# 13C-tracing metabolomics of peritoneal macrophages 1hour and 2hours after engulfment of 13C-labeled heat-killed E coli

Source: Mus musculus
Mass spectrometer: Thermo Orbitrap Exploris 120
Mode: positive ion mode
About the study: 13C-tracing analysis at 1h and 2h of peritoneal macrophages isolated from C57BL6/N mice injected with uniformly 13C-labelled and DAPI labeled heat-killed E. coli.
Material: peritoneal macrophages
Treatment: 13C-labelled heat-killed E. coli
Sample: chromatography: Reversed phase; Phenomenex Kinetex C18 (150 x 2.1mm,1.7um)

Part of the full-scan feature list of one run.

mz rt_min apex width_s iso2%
361.366 2.34 5.5e4 3 -
357.301 2.34 4.2e4 3 -
221.154 2.35 2.1e5 1 -
616.463 2.35 1.5e5 2 -
402.735 2.35 6.4e4 10 -
572.437 2.35 2.0e5 2 -
83.394 2.35 1.0e5 18 -
836.670 2.35 9.8e4 35 -
560.521 2.35 5.6e4 13 -
83.506 2.35 4.1e4 15 -
360.362 2.36 1.5e5 4 -
510.392 2.36 1.1e5 12 -
738.637 2.36 1.1e5 21 -
533.366 2.36 6.2e4 2 -
361.235 2.36 4.9e4 2 -
761.622 2.36 4.3e4 12 -
576.466 2.36 3.8e4 7 -
528.411 2.36 2.7e5 2 -
768.492 2.36 1.8e5 23 -
527.403 2.36 1.5e5 2 -
537.536 2.36 9.4e4 11 -
529.881 2.36 7.9e4 4 -
756.553 2.37 6.0e5 26 -
484.385 2.37 3.3e5 2 -
740.644 2.37 1.7e5 24 -
489.340 2.37 1.0e5 2 -
582.594 2.37 4.4e4 9 -
206.167 2.37 8.0e4 2 -
128.118 2.38 9.0e5 1 -
87.092 2.38 8.4e5 1 -
279.159 2.38 4.8e5 2 -
440.358 2.38 3.1e5 2 -
149.023 2.38 2.0e5 2 -
445.314 2.38 1.6e5 2 -
762.625 2.38 4.0e4 14 -
396.332 2.38 3.2e5 2 -
401.287 2.38 3.0e5 1 -
559.518 2.38 1.5e5 11 -
741.647 2.38 8.0e4 19 -
205.086 2.38 4.7e4 2 -
740.522 2.38 4.1e4 9 -
312.326 2.38 3.8e4 2 -
357.261 2.38 3.8e5 2 -
352.306 2.38 3.2e5 2 -
308.280 2.38 3.0e5 2 -
335.279 2.38 1.3e5 2 -
112.520 2.38 1.2e5 11 -
380.337 2.38 7.3e4 2 -
522.374 2.38 5.5e4 1 -
500.361 2.38 5.0e4 2 -
313.235 2.39 5.4e5 2 -
291.253 2.39 2.5e5 2 -
110.522 2.39 1.5e5 1 -
336.311 2.39 1.3e5 2 -
79.029 2.39 5.1e4 21 -
269.208 2.39 7.7e4 2 -
505.390 2.40 9.8e4 3 -
507.868 2.40 6.7e4 3 -
478.348 2.40 6.5e4 2 -
321.166 2.40 6.3e4 1 -
480.826 2.40 5.9e4 1 -
119.014 2.40 4.0e4 2 -
127.123 2.40 8.1e4 4 -
144.113 2.40 6.5e4 5 -
178.134 2.40 4.8e4 5 -
180.149 2.40 4.8e4 5 -
409.183 2.40 4.0e4 18 -
86.060 2.40 3.9e4 4 -
343.148 2.40 3.8e4 1 -
757.557 2.41 2.7e5 25 -
773.529 2.41 2.1e5 21 -
778.537 2.41 1.5e5 19 -
735.627 2.41 3.8e4 10 -
739.641 2.42 1.5e5 22 -
284.331 2.42 1.0e5 10 -
838.560 2.42 3.7e4 8 -
96.068 2.42 8.6e4 3 -
96.056 2.42 6.5e4 2 -
743.576 2.42 5.4e4 23 -
135.079 2.42 4.8e4 4 -
124.051 2.42 4.4e4 5 -
110.071 2.43 9.4e5 3 -
97.076 2.43 8.8e5 2 -
111.092 2.43 7.9e5 4 -
153.114 2.43 7.8e5 3 -
101.071 2.43 7.5e5 3 -
112.087 2.43 7.5e5 2 -
140.082 2.43 5.5e5 3 -
101.035 2.43 4.9e5 2 -
151.098 2.43 4.8e5 4 -
167.129 2.43 4.5e5 5 -
165.113 2.43 4.2e5 4 -
122.071 2.43 4.0e5 3 -
155.129 2.43 3.9e5 4 -
99.092 2.43 3.4e5 2 -
138.103 2.43 3.4e5 4 -
113.108 2.43 3.2e5 2 -
136.087 2.43 3.2e5 2 -
123.079 2.43 3.2e5 2 -
140.118 2.43 3.0e5 3 -
114.103 2.43 2.7e5 1 -
169.145 2.43 2.5e5 6 -
149.082 2.43 2.4e5 5 -
194.140 2.43 2.1e5 4 -
181.145 2.43 2.1e5 4 -
161.082 2.43 2.1e5 5 -
152.118 2.43 2.0e5 6 -
154.134 2.43 2.0e5 2 -
192.124 2.43 2.0e5 4 -
179.129 2.43 1.9e5 6 -
125.107 2.43 1.8e5 3 -
95.061 2.43 1.8e5 3 -
74.060 2.43 1.8e5 5 -
109.076 2.43 1.7e5 5 -
150.103 2.43 1.7e5 6 -
131.082 2.43 1.7e5 1 -
180.124 2.43 1.6e5 5 -
129.066 2.43 1.5e5 3 -
125.090 2.43 1.5e5 1 -
115.087 2.43 1.5e5 2 -
101.108 2.43 1.4e5 3 -
142.098 2.43 1.4e5 3 -
206.140 2.43 1.4e5 8 -
208.156 2.43 1.3e5 8 -
178.109 2.43 1.3e5 6 -
103.087 2.43 1.2e5 4 -
98.072 2.43 1.2e5 6 -
125.071 2.43 1.2e5 1 -
142.134 2.43 1.1e5 2 -
137.082 2.43 1.1e5 2 -
107.061 2.43 1.1e5 5 -
154.098 2.43 9.5e4 5 -
70.065 2.43 9.3e4 4 -
220.156 2.43 9.3e4 4 -
233.151 2.43 9.0e4 7 -
139.123 2.43 9.0e4 2 -
169.108 2.43 9.0e4 4 -
176.093 2.43 8.9e4 2 -
191.129 2.43 8.7e4 3 -
139.098 2.43 8.4e4 2 -
156.150 2.43 8.0e4 6 -
130.134 2.43 7.9e4 2 -
183.160 2.43 7.8e4 5 -
119.082 2.43 7.7e4 5 -
148.087 2.43 7.6e4 4 -
127.087 2.43 7.3e4 8 -
210.171 2.43 6.5e4 10 -
189.113 2.43 6.0e4 4 -
221.151 2.43 5.8e4 19 -
247.167 2.43 5.8e4 10 -
218.140 2.43 5.7e4 5 -
130.098 2.43 5.7e4 4 -
182.140 2.43 5.5e4 19 -
183.124 2.43 5.5e4 14 -
156.113 2.43 5.2e4 11 -
134.071 2.43 5.2e4 5 -
108.056 2.43 5.0e4 5 -
123.092 2.43 5.0e4 7 -
129.102 2.43 5.0e4 5 -
121.064 2.43 4.9e4 4 -
117.066 2.43 4.7e4 8 -
100.063 2.43 4.5e4 2 -
208.119 2.43 4.5e4 4 -
158.092 2.43 4.4e4 2 -
100.087 2.43 4.3e4 5 -
399.764 2.43 3.9e4 3 -
166.134 2.43 1.2e5 6 -
722.507 2.43 6.1e4 3 -
171.160 2.43 5.7e4 12 -
249.182 2.43 4.9e4 5 -
168.113 2.43 4.7e4 7 -
157.145 2.43 4.7e4 5 -
234.171 2.43 4.4e4 5 -
382.333 2.43 3.7e4 10 -
448.291 2.43 3.8e4 4 -
772.526 2.44 4.5e5 21 -
816.589 2.44 2.2e5 27 -
678.479 2.44 7.7e4 2 -
483.377 2.44 6.6e4 2 -
168.149 2.44 6.6e4 6 -
235.166 2.44 6.3e4 4 -
717.455 2.44 5.4e4 2 -
207.160 2.44 5.1e4 2 -
764.632 2.44 4.8e4 22 -
231.135 2.44 4.6e4 6 -
385.333 2.44 4.4e4 6 -
485.855 2.44 3.9e4 3 -
767.541 2.44 3.9e4 2 -
790.573 2.44 3.2e5 28 -
195.160 2.44 8.6e4 4 -
674.505 2.44 5.7e4 1 -
280.097 2.44 5.5e4 29 -
237.182 2.44 4.3e4 10 -
177.077 2.44 4.3e4 5 -
634.453 2.45 9.4e4 2 -
438.298 2.45 2.6e5 4 -
112.520 2.45 1.1e5 2 -
460.280 2.45 7.7e4 3 -
630.479 2.45 7.6e4 2 -
595.382 2.45 3.8e4 1 -
